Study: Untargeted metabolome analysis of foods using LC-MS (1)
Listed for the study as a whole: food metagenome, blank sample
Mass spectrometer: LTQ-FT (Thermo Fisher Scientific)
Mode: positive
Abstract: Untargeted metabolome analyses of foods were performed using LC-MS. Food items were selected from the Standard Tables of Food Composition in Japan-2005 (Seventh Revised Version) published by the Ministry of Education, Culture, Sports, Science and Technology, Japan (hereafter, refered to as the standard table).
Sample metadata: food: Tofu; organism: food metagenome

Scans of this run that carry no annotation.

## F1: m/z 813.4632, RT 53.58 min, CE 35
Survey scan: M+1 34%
mz <- c(381.227, 421.287, 439.285, 457.321, 579.562, 597.372, 615.446, 633.077, 747.299, 795.463)
intensity <- c(5, 29, 71, 100, 13, 22, 90, 21, 14, 7)

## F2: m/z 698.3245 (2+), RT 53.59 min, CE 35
mz <- c(495.125, 562.512, 566.050, 680.846, 689.106, 704.203, 740.100, 829.433, 919.771, 975.164)
intensity <- c(42, 26, 37, 64, 42, 35, 57, 70, 76, 100)

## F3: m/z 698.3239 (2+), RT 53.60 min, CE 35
mz <- c(207.006, 402.904, 430.295, 513.277, 519.130, 536.738, 680.116, 680.822, 785.471, 975.213)
intensity <- c(31, 34, 32, 37, 42, 46, 83, 39, 100, 59)

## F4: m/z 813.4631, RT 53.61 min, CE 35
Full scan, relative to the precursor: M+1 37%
mz <- c(351.254, 421.430, 427.244, 439.353, 457.235, 579.393, 597.365, 615.287, 633.057, 747.269)
intensity <- c(7, 24, 4, 38, 68, 10, 22, 100, 18, 7)

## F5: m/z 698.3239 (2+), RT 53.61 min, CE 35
mz <- c(519.273, 540.009, 595.388, 680.201, 681.083, 961.617, 975.044, 1025.989, 1107.258, 1187.474)
intensity <- c(44, 40, 33, 92, 41, 50, 100, 33, 81, 63)

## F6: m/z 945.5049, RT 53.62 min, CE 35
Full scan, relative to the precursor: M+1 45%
mz <- c(421.062, 422.148, 439.118, 440.251, 616.538, 748.676, 826.387, 845.008, 917.771, 929.094)
intensity <- c(47, 92, 60, 100, 95, 94, 91, 70, 50, 51)

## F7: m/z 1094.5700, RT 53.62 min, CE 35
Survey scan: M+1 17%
mz <- c(517.207, 551.471, 760.949, 1029.125, 1037.801, 1047.954, 1065.630, 1076.895, 1081.898, 1083.238)
intensity <- c(31, 29, 56, 30, 100, 34, 54, 31, 49, 37)

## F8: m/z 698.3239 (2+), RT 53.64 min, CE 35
mz <- c(273.281, 450.166, 453.900, 464.154, 490.974, 530.650, 559.211, 666.545, 727.996, 1258.485)
intensity <- c(37, 51, 51, 41, 34, 96, 53, 65, 100, 36)

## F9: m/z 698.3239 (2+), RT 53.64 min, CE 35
mz <- c(429.836, 513.109, 627.000, 636.535, 679.724, 680.562, 746.744, 901.102, 975.146, 1225.438)
intensity <- c(33, 33, 28, 27, 25, 46, 67, 60, 100, 25)

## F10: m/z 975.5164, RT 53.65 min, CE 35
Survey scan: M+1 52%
mz <- c(339.251, 377.048, 439.421, 597.122, 615.327, 863.061, 913.582, 935.697, 955.792, 964.128)
intensity <- c(23, 17, 22, 17, 29, 22, 34, 65, 54, 100)

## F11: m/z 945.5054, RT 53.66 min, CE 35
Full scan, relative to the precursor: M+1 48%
mz <- c(421.742, 422.456, 440.333, 457.335, 458.221, 571.536, 598.158, 615.257, 616.357, 885.889)
intensity <- c(55, 66, 54, 47, 60, 46, 100, 35, 60, 44)

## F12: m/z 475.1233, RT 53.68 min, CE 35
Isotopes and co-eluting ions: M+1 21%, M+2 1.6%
mz <- c(271.066)
intensity <- c(100)

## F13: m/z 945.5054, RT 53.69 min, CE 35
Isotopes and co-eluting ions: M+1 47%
mz <- c(393.391, 421.406, 422.517, 424.693, 439.308, 440.272, 457.502, 598.399, 615.459, 616.463)
intensity <- c(30, 53, 100, 39, 25, 31, 29, 91, 57, 65)

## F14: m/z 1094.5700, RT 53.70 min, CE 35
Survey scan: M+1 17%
mz <- c(504.416, 690.621, 846.025, 847.722, 1037.551, 1044.543, 1090.274)
intensity <- c(32, 18, 33, 26, 45, 100, 18)

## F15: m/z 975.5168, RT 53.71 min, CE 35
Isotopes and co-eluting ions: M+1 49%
mz <- c(399.418, 438.986, 597.464, 631.594, 727.020, 729.156, 761.998, 831.086, 940.954, 947.239)
intensity <- c(33, 15, 27, 22, 35, 37, 36, 43, 45, 100)

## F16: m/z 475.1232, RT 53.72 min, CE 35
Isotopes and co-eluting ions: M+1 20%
mz <- c(271.085)
intensity <- c(100)

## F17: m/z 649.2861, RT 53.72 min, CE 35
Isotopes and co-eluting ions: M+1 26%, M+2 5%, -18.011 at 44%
mz <- c(526.239, 573.114, 599.170, 605.185, 617.258, 631.171)
intensity <- c(10, 3, 8, 10, 34, 100)

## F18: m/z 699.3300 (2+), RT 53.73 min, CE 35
mz <- c(526.496, 527.867, 536.262, 550.752, 558.525, 639.609, 680.420, 681.255, 829.971, 959.124)
intensity <- c(100, 49, 29, 26, 58, 36, 91, 94, 25, 66)

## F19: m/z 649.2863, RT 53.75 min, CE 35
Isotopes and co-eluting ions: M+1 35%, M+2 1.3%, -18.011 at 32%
mz <- c(526.242, 573.376, 599.272, 605.316, 616.081, 617.291, 631.162)
intensity <- c(7, 4, 12, 8, 3, 23, 100)

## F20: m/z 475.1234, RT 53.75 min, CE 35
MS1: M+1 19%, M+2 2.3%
mz <- c(271.100)
intensity <- c(100)

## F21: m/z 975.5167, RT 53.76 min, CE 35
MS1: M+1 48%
mz <- c(339.091, 403.389, 404.424, 616.100, 630.300, 634.408, 728.172, 814.090, 846.955, 949.187)
intensity <- c(23, 56, 24, 100, 35, 32, 30, 19, 32, 30)

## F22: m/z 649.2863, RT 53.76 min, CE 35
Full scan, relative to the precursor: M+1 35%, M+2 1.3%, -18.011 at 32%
mz <- c(495.054, 526.958, 574.278, 600.124, 606.252, 618.322, 631.473, 632.204, 636.223)
intensity <- c(3, 8, 2, 15, 7, 22, 6, 100, 5)

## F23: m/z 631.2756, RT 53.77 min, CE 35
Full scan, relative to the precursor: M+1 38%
mz <- c(599.257)
intensity <- c(100)

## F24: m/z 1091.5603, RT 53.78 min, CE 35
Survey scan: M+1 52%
mz <- c(343.171, 405.387, 423.353, 599.306, 689.974, 716.186, 783.787, 792.822, 833.955, 868.714)
intensity <- c(28, 30, 60, 19, 38, 47, 100, 47, 16, 24)

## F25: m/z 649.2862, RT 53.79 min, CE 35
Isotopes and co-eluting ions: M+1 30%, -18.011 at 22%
mz <- c(526.094, 599.341, 605.313, 617.231, 631.242)
intensity <- c(3, 13, 5, 12, 100)

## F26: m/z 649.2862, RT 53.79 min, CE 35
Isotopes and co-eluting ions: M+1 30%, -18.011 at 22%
mz <- c(527.304, 600.220, 606.347, 617.435, 618.225, 632.147, 633.015)
intensity <- c(4, 17, 6, 4, 16, 100, 2)

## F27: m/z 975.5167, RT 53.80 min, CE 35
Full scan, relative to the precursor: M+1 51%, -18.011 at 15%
mz <- c(394.482, 466.183, 580.646, 598.270, 616.444, 623.552, 813.784, 929.448, 937.444, 956.880)
intensity <- c(9, 7, 7, 6, 7, 5, 16, 14, 18, 100)

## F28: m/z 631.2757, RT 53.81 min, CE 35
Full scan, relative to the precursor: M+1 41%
mz <- c(599.256)
intensity <- c(100)

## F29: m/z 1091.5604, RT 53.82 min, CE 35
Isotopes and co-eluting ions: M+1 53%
mz <- c(423.515, 470.082, 475.457, 581.433, 778.272, 915.952)
intensity <- c(15, 15, 13, 100, 25, 30)

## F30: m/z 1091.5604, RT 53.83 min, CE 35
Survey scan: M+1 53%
mz <- c(402.210, 555.604, 608.526, 617.210, 960.792)
intensity <- c(58, 33, 15, 100, 72)

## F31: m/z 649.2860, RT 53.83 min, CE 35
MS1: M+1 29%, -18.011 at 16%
mz <- c(526.341, 600.273, 606.236, 618.062, 632.205)
intensity <- c(3, 17, 2, 14, 100)

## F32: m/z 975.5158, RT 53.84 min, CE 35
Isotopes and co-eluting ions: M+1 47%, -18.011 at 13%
mz <- c(320.842, 332.680, 464.326, 474.525, 634.392, 735.933, 769.091, 794.611, 813.931, 947.319)
intensity <- c(15, 24, 18, 35, 16, 21, 28, 25, 100, 30)

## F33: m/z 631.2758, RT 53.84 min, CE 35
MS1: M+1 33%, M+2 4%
mz <- c(599.337)
intensity <- c(100)

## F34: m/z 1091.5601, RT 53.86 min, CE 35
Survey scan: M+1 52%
mz <- c(376.230, 405.239, 422.741, 581.499, 599.286, 767.074, 900.668, 961.672, 1049.001, 1050.410)
intensity <- c(23, 25, 31, 73, 23, 36, 84, 100, 52, 79)

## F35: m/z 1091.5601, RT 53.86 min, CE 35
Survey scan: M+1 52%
mz <- c(423.264, 599.599, 638.567, 709.676, 810.413, 820.875, 953.114)
intensity <- c(67, 33, 78, 22, 59, 91, 100)

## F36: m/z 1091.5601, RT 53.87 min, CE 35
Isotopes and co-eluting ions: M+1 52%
mz <- c(477.354, 538.373, 659.471, 686.579, 762.574, 785.548, 891.383, 984.235, 995.661)
intensity <- c(57, 33, 38, 100, 91, 22, 25, 60, 12)

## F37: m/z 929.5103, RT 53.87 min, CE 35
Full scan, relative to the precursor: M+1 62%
mz <- c(331.213, 344.803, 425.278, 627.983, 774.966, 843.243, 870.641, 886.234, 894.159, 907.123)
intensity <- c(66, 37, 24, 47, 83, 43, 23, 100, 34, 76)

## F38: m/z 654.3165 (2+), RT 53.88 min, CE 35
mz <- c(413.928, 456.687, 488.260, 530.131, 553.515, 578.967, 609.183, 636.421, 674.024, 994.405)
intensity <- c(47, 57, 36, 62, 40, 38, 93, 100, 57, 36)

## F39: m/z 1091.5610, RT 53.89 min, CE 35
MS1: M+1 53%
mz <- c(625.428, 638.667, 1024.379, 1056.171, 1068.617, 1069.317, 1070.294)
intensity <- c(11, 24, 100, 22, 92, 18, 20)

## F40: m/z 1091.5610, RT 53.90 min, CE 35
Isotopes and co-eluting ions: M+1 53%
mz <- c(476.379, 582.537, 609.825, 1045.625, 1048.834, 1049.688, 1061.026, 1076.299, 1078.308)
intensity <- c(15, 56, 28, 53, 25, 14, 33, 100, 82)

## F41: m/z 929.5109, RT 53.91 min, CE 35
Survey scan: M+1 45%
mz <- c(614.719, 669.719, 723.086, 745.566, 795.475, 865.387, 886.414, 890.556, 893.482, 912.459)
intensity <- c(30, 28, 57, 33, 100, 30, 52, 28, 92, 32)

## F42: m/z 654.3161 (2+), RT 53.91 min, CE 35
mz <- c(473.483, 487.171, 529.412, 565.308, 580.685, 599.462, 622.966, 624.481, 636.261, 847.487)
intensity <- c(49, 27, 39, 14, 28, 15, 100, 56, 23, 16)

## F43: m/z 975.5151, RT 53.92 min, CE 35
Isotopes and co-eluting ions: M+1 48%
mz <- c(440.087, 453.304, 458.251, 597.763, 617.146, 633.386, 635.311, 703.162, 815.159, 855.533)
intensity <- c(33, 42, 100, 46, 28, 33, 28, 26, 44, 54)

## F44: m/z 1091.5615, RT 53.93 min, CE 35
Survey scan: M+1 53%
mz <- c(489.235, 675.596, 684.758, 724.540, 839.326, 866.722, 877.384, 939.631, 961.707, 1075.330)
intensity <- c(41, 43, 76, 100, 38, 24, 20, 30, 20, 36)

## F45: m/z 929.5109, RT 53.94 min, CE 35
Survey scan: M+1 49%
mz <- c(353.125, 396.750, 441.491, 600.540, 663.141, 735.683, 765.774, 775.103, 821.816)
intensity <- c(63, 81, 20, 30, 49, 24, 85, 100, 21)

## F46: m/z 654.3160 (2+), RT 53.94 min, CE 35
mz <- c(441.111, 491.971, 514.037, 528.913, 546.139, 611.078, 636.062, 637.249, 1157.171, 1293.222)
intensity <- c(34, 36, 30, 56, 32, 27, 42, 100, 51, 26)

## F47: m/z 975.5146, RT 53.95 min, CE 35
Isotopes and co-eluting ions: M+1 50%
mz <- c(438.473, 440.083, 458.046, 474.846, 529.576, 615.212, 673.544, 814.333, 917.826)
intensity <- c(60, 59, 100, 29, 56, 14, 22, 99, 45)

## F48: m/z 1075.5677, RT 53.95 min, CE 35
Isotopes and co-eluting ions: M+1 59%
mz <- c(542.581, 615.002, 655.235, 748.816, 784.759, 1031.265, 1037.409, 1039.586, 1057.040)
intensity <- c(14, 19, 17, 7, 18, 6, 21, 18, 100)

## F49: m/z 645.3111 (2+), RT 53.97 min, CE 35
mz <- c(254.911, 451.422, 473.112, 563.923, 572.193, 623.532, 627.196, 892.198, 939.100, 981.103)
intensity <- c(28, 24, 31, 96, 100, 21, 49, 22, 36, 33)

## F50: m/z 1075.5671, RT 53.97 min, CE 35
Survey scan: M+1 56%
mz <- c(486.123, 585.381, 677.594, 721.016, 855.413, 876.985, 895.416, 997.506, 1001.621, 1030.974)
intensity <- c(38, 20, 56, 30, 47, 52, 70, 28, 25, 100)

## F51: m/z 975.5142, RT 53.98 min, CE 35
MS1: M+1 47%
mz <- c(439.797, 441.372, 458.068, 562.531, 634.223, 712.632, 826.470, 829.336, 840.482, 933.178)
intensity <- c(100, 24, 46, 42, 77, 30, 22, 41, 49, 28)

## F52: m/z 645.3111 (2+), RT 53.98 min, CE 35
mz <- c(385.255, 469.966, 482.053, 564.787, 572.180, 627.327, 805.249, 939.153, 959.105, 981.123)
intensity <- c(21, 27, 20, 16, 100, 32, 35, 28, 21, 28)

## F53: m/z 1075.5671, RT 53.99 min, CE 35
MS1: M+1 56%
mz <- c(324.102, 585.346, 716.524, 770.765, 878.417, 1013.731)
intensity <- c(26, 59, 29, 35, 87, 100)

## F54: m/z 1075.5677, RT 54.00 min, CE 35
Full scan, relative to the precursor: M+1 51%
mz <- c(447.263, 599.353, 682.224, 844.606, 1042.457)
intensity <- c(43, 97, 24, 52, 100)

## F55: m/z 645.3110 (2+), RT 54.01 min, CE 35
mz <- c(470.059, 482.054, 572.041, 621.807, 627.238, 637.930, 660.875, 805.273, 865.111, 939.263)
intensity <- c(75, 69, 100, 19, 24, 24, 31, 27, 42, 27)

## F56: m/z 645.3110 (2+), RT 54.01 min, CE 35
mz <- c(394.202, 482.029, 490.890, 572.135, 787.266, 805.235, 813.262, 939.119, 959.321, 981.150)
intensity <- c(11, 55, 8, 100, 10, 31, 16, 25, 11, 24)

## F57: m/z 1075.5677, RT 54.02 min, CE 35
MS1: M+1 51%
mz <- c(870.568, 882.119, 892.464, 944.756, 1010.823, 1013.652, 1053.375)
intensity <- c(23, 24, 10, 6, 51, 48, 100)

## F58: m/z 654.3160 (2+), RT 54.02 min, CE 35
mz <- c(497.103, 497.764, 574.520, 605.156, 621.272, 622.279, 623.243, 635.952, 645.489, 778.513)
intensity <- c(7, 9, 9, 7, 18, 100, 13, 10, 9, 11)

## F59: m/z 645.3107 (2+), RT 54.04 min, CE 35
mz <- c(451.672, 469.255, 482.049, 559.122, 572.041, 613.371, 787.183, 805.396, 939.071, 981.109)
intensity <- c(22, 16, 52, 17, 100, 28, 35, 50, 19, 60)

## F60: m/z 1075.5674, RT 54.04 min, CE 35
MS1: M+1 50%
mz <- c(641.646, 1013.647, 1037.754, 1040.304, 1061.576)
intensity <- c(11, 59, 9, 10, 100)

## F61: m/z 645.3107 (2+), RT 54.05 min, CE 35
mz <- c(470.258, 482.127, 490.928, 564.058, 572.034, 805.231, 813.224, 939.298, 959.228, 981.186)
intensity <- c(13, 19, 10, 7, 100, 32, 7, 17, 9, 22)

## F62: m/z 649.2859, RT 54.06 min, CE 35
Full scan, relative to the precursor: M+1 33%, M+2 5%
mz <- c(436.345, 480.135, 494.141, 575.241, 601.201, 619.395)
intensity <- c(7, 5, 9, 3, 6, 100)

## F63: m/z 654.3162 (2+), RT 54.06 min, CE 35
mz <- c(323.804, 552.169, 578.295, 604.404, 611.008, 618.497, 622.273, 623.456, 636.219, 742.328)
intensity <- c(3, 9, 4, 9, 4, 4, 100, 8, 10, 8)

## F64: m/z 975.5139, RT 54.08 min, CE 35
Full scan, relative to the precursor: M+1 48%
mz <- c(438.734, 457.219, 597.372, 615.189, 633.140, 648.284, 666.448, 812.774, 813.478, 828.255)
intensity <- c(25, 41, 33, 100, 26, 22, 60, 42, 38, 45)

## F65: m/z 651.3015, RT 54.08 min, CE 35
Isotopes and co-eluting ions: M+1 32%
mz <- c(436.287, 480.159, 494.180, 575.263, 601.299, 619.274, 633.132)
intensity <- c(8, 4, 8, 2, 6, 100, 3)

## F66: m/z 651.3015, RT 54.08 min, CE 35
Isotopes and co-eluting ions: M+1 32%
mz <- c(436.310, 437.267, 480.145, 481.109, 494.233, 495.179, 601.252, 602.323, 619.305, 620.275)
intensity <- c(10, 5, 4, 3, 9, 7, 4, 5, 72, 100)

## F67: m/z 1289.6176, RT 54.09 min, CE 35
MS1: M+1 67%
mz <- c(595.487, 612.116, 723.463, 791.473, 1022.033, 1164.864, 1170.985, 1229.090)
intensity <- c(16, 31, 34, 34, 42, 12, 100, 31)

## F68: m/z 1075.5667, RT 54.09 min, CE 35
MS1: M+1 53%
mz <- c(375.389, 534.122, 619.584, 620.892, 717.701, 766.105, 997.286, 1014.390, 1025.362, 1030.928)
intensity <- c(26, 33, 11, 10, 34, 33, 29, 25, 45, 100)

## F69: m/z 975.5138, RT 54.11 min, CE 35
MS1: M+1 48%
mz <- c(457.167, 597.483, 615.275, 630.263, 633.299, 636.880, 651.315, 666.430, 813.146, 828.149)
intensity <- c(67, 34, 85, 55, 34, 28, 34, 52, 63, 100)

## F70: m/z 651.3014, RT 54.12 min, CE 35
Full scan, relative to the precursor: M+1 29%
mz <- c(436.361, 462.261, 480.151, 494.218, 575.362, 601.264, 619.242)
intensity <- c(8, 2, 5, 8, 3, 6, 100)

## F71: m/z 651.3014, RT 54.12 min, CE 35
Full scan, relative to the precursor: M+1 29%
mz <- c(436.222, 437.306, 480.058, 481.095, 494.258, 495.189, 601.441, 602.384, 619.325, 620.279)
intensity <- c(5, 6, 3, 3, 4, 7, 3, 5, 42, 100)

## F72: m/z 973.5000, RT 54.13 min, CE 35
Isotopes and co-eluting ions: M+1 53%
mz <- c(489.264, 534.871, 586.906, 647.440, 665.231, 827.281, 846.737, 852.238, 913.689, 955.357)
intensity <- c(26, 11, 8, 17, 87, 100, 10, 35, 39, 21)

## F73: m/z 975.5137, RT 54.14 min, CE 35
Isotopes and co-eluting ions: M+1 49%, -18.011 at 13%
mz <- c(421.451, 457.178, 596.834, 597.485, 615.198, 630.122, 633.042, 647.528, 666.117, 828.209)
intensity <- c(47, 49, 41, 28, 99, 32, 25, 38, 100, 70)

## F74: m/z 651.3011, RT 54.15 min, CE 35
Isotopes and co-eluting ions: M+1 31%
mz <- c(436.261, 437.325, 480.188, 481.228, 494.166, 495.155, 601.312, 602.302, 619.320, 620.322)
intensity <- c(5, 5, 3, 3, 6, 7, 3, 5, 47, 100)

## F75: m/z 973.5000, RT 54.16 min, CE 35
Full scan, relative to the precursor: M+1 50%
mz <- c(274.221, 665.733, 766.197, 774.117, 797.322, 827.333, 872.024, 919.543, 955.119, 963.125)
intensity <- c(14, 26, 17, 8, 9, 79, 55, 100, 35, 32)

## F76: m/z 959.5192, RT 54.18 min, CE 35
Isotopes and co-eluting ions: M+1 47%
mz <- c(439.236, 441.165, 597.655, 633.124, 661.367, 779.437, 799.067, 813.322, 900.170, 941.568)
intensity <- c(100, 62, 60, 74, 37, 60, 28, 69, 77, 48)

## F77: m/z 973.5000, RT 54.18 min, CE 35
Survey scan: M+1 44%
mz <- c(471.456, 582.458, 629.490, 647.534, 665.455, 819.074, 827.376, 871.703, 882.955, 906.619)
intensity <- c(14, 15, 15, 22, 19, 34, 100, 15, 16, 35)

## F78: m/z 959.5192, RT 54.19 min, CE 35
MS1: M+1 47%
mz <- c(439.522, 456.875, 475.238, 600.470, 676.442, 706.429, 770.930, 795.409, 868.077, 941.584)
intensity <- c(50, 53, 47, 77, 39, 100, 63, 51, 38, 36)

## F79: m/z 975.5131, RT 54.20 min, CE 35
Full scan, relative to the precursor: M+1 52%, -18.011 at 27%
mz <- c(329.009, 422.095, 615.409, 622.539, 634.117, 706.166, 728.417, 813.465, 814.555, 937.433)
intensity <- c(35, 39, 100, 30, 29, 93, 45, 42, 44, 96)

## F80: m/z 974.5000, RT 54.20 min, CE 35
mz <- c(403.396, 436.521, 664.452, 665.237, 812.456, 827.015, 828.230, 927.188, 949.813, 956.684)
intensity <- c(5, 9, 8, 7, 5, 17, 18, 17, 100, 13)

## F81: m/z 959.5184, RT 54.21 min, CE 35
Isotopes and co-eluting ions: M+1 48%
mz <- c(441.404, 463.352, 501.015, 672.032, 813.401, 895.088, 906.297, 938.455, 941.906, 952.115)
intensity <- c(26, 48, 42, 44, 65, 62, 55, 100, 68, 80)

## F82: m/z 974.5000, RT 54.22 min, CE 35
mz <- c(472.255, 486.041, 646.670, 666.496, 693.443, 776.461, 871.822, 912.976, 944.357, 954.860)
intensity <- c(44, 28, 28, 24, 44, 20, 100, 24, 20, 33)

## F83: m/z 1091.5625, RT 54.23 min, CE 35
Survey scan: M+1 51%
mz <- c(331.114, 555.210, 586.484, 851.490, 861.120, 915.350, 1059.332, 1060.640, 1067.275, 1078.474)
intensity <- c(13, 28, 7, 11, 15, 24, 100, 20, 82, 72)

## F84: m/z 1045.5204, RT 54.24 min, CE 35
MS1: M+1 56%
mz <- c(389.937, 557.623, 747.332, 960.434, 971.722, 990.161)
intensity <- c(13, 35, 93, 100, 69, 24)

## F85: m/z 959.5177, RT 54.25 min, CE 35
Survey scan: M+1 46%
mz <- c(459.289, 590.318, 632.202, 632.953, 634.797, 781.579, 812.719, 851.586, 877.492, 913.429)
intensity <- c(16, 35, 22, 16, 16, 18, 15, 16, 24, 100)

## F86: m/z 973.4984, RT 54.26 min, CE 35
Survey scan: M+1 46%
mz <- c(650.247, 667.256, 689.387, 704.215, 827.256, 889.508, 928.448, 953.737, 956.000, 957.911)
intensity <- c(12, 10, 13, 9, 10, 11, 100, 17, 17, 69)

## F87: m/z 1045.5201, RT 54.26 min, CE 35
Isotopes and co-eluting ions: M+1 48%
mz <- c(303.309, 410.811, 631.397, 706.687, 969.784, 981.821, 1007.844, 1008.837, 1016.780)
intensity <- c(34, 30, 73, 91, 22, 100, 45, 64, 49)

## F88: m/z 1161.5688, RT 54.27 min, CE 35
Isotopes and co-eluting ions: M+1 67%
mz <- c(677.570, 699.392, 753.844, 763.223, 790.265, 948.912, 1144.883)
intensity <- c(86, 42, 59, 100, 39, 94, 54)

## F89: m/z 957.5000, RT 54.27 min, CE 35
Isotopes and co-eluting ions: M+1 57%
mz <- c(421.147, 648.477, 745.256, 746.802, 830.225, 854.381, 913.732, 919.042, 924.295, 940.505)
intensity <- c(34, 44, 40, 47, 35, 74, 94, 88, 34, 100)

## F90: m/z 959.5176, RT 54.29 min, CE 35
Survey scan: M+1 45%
mz <- c(440.429, 659.691, 664.768, 687.175, 706.583, 799.580, 815.249, 918.054, 931.683, 940.024)
intensity <- c(100, 19, 32, 34, 22, 25, 78, 27, 79, 50)

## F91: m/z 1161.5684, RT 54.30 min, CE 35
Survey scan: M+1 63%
mz <- c(390.218, 660.440, 717.150, 961.253, 967.255, 1014.348, 1019.142, 1142.952)
intensity <- c(58, 84, 59, 47, 40, 45, 100, 42)

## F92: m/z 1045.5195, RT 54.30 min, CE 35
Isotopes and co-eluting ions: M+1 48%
mz <- c(488.592, 609.221, 637.676, 671.518, 747.956, 878.468, 982.372)
intensity <- c(35, 24, 77, 49, 21, 100, 62)

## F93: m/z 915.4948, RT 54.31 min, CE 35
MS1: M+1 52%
mz <- c(250.716, 469.894, 640.552, 705.533, 735.012, 753.516, 757.083, 811.376, 874.126, 897.386)
intensity <- c(18, 21, 27, 100, 62, 38, 26, 15, 23, 11)

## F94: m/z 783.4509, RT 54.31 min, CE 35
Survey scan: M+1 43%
mz <- c(439.199, 457.462, 545.207, 583.230, 605.224, 615.026, 737.391, 747.466, 761.566, 767.826)
intensity <- c(41, 63, 48, 97, 100, 40, 51, 65, 64, 96)

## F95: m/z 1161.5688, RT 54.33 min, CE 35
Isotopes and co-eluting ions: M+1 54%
mz <- c(570.327, 674.469, 721.415, 924.615, 952.590, 999.252)
intensity <- c(69, 38, 69, 100, 44, 73)

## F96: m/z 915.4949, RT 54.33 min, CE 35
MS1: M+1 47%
mz <- c(343.122, 401.416, 567.032, 633.216, 766.564, 862.933, 871.120, 887.332, 897.599)
intensity <- c(43, 56, 55, 100, 40, 72, 29, 36, 45)

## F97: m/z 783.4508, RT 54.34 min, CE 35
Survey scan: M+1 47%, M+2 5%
mz <- c(457.305, 489.209, 607.468, 614.680, 615.665, 633.399, 654.454, 762.034, 767.474, 768.264)
intensity <- c(100, 17, 16, 28, 43, 18, 37, 47, 21, 49)

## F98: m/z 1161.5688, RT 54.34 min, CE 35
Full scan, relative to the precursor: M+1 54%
mz <- c(599.589, 955.495, 1013.465, 1145.107)
intensity <- c(34, 23, 100, 37)

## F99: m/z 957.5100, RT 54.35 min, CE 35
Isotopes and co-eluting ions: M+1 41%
mz <- c(535.519, 579.399, 673.295, 731.034, 766.032, 851.453, 891.622, 939.597, 946.638)
intensity <- c(33, 24, 14, 32, 20, 21, 30, 61, 100)

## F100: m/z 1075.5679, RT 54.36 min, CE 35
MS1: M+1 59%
mz <- c(616.025, 804.063, 815.730, 877.309, 938.997, 1030.685, 1031.512, 1033.310, 1063.973)
intensity <- c(51, 37, 37, 45, 100, 49, 97, 48, 32)

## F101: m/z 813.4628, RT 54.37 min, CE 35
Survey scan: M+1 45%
mz <- c(421.424, 439.402, 457.343, 579.322, 596.811, 597.473, 614.706, 615.364, 632.668, 633.395)
intensity <- c(21, 56, 71, 8, 11, 30, 9, 100, 14, 12)

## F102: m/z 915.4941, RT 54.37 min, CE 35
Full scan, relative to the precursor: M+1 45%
mz <- c(308.687, 642.210, 667.271, 699.719, 753.390, 767.624, 796.657, 863.904, 879.115, 897.164)
intensity <- c(9, 9, 18, 75, 49, 9, 100, 33, 28, 79)

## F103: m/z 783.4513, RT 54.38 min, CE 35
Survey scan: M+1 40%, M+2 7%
mz <- c(231.158, 267.302, 275.052, 409.454, 633.699, 647.405, 684.925, 702.516, 727.365, 739.687)
intensity <- c(39, 29, 49, 48, 100, 28, 68, 50, 51, 22)

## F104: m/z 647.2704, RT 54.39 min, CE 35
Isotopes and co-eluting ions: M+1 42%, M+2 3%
mz <- c(285.174, 301.131, 303.119, 347.148, 512.181, 571.424, 615.225, 629.282)
intensity <- c(4, 2, 7, 2, 3, 8, 100, 8)

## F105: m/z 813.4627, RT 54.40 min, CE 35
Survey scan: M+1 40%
mz <- c(421.278, 439.271, 456.811, 457.424, 579.362, 597.285, 614.663, 615.410, 632.280, 633.207)
intensity <- c(23, 62, 11, 71, 14, 33, 9, 100, 7, 18)

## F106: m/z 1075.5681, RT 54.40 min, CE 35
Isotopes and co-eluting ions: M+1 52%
mz <- c(513.929, 599.153, 761.729, 795.689, 829.362, 847.917, 908.955, 1012.723, 1024.582, 1043.309)
intensity <- c(32, 16, 47, 51, 16, 100, 63, 78, 66, 50)

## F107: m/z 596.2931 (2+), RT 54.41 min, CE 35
mz <- c(255.344, 443.466, 499.949, 559.186, 570.251, 575.376, 577.296, 578.310, 812.931, 851.132)
intensity <- c(24, 14, 17, 52, 28, 27, 100, 46, 25, 18)

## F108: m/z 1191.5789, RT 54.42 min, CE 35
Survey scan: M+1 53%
mz <- c(765.026, 948.172, 1047.192, 1080.545, 1155.300)
intensity <- c(44, 91, 100, 43, 72)

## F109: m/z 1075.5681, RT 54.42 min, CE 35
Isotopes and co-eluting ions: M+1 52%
mz <- c(388.112, 640.228, 685.495, 819.258, 893.354, 1053.470)
intensity <- c(8, 27, 92, 18, 26, 100)

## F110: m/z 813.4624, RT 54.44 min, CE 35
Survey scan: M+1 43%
mz <- c(381.306, 403.375, 421.386, 439.356, 457.308, 579.422, 597.348, 615.287, 633.156, 794.634)
intensity <- c(4, 3, 28, 53, 92, 10, 32, 100, 20, 4)

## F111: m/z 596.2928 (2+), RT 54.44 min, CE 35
mz <- c(419.016, 427.525, 486.343, 521.734, 552.450, 557.342, 559.457, 577.412, 578.455, 580.733)
intensity <- c(14, 16, 9, 11, 14, 19, 62, 100, 12, 22)

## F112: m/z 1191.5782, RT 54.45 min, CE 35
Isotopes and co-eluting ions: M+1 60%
mz <- c(547.269, 668.568, 683.029, 727.448, 961.750, 1108.618)
intensity <- c(100, 21, 59, 19, 91, 52)

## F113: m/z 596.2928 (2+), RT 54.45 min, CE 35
mz <- c(435.388, 468.168, 500.498, 528.244, 578.590, 579.480, 580.360, 615.546, 813.255, 945.230)
intensity <- c(15, 13, 14, 11, 31, 20, 13, 10, 100, 13)

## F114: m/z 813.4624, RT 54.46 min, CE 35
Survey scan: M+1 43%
mz <- c(421.298, 439.278, 440.366, 457.288, 458.337, 597.317, 598.316, 615.279, 616.331, 633.114)
intensity <- c(27, 64, 18, 67, 30, 31, 16, 100, 46, 19)

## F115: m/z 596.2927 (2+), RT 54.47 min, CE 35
mz <- c(240.758, 380.119, 425.096, 552.434, 562.204, 577.363, 578.330, 667.381, 718.241, 813.242)
intensity <- c(12, 31, 24, 13, 26, 100, 79, 16, 40, 52)

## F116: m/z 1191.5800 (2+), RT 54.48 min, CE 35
mz <- c(1776.302, 1917.946, 1953.625, 1954.764, 1978.397, 1986.308, 1989.436, 1995.936, 1997.412, 1998.192)
intensity <- c(13, 100, 35, 95, 14, 50, 20, 17, 42, 16)

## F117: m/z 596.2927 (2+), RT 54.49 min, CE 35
mz <- c(313.079, 482.887, 535.289, 549.215, 561.270, 578.407, 586.941, 681.091, 813.220, 844.746)
intensity <- c(17, 12, 13, 20, 14, 52, 54, 14, 100, 15)

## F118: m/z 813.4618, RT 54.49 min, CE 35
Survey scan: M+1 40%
mz <- c(381.404, 421.349, 439.282, 440.223, 457.261, 579.427, 597.318, 615.286, 616.341, 633.053)
intensity <- c(4, 17, 48, 5, 78, 7, 33, 100, 5, 26)
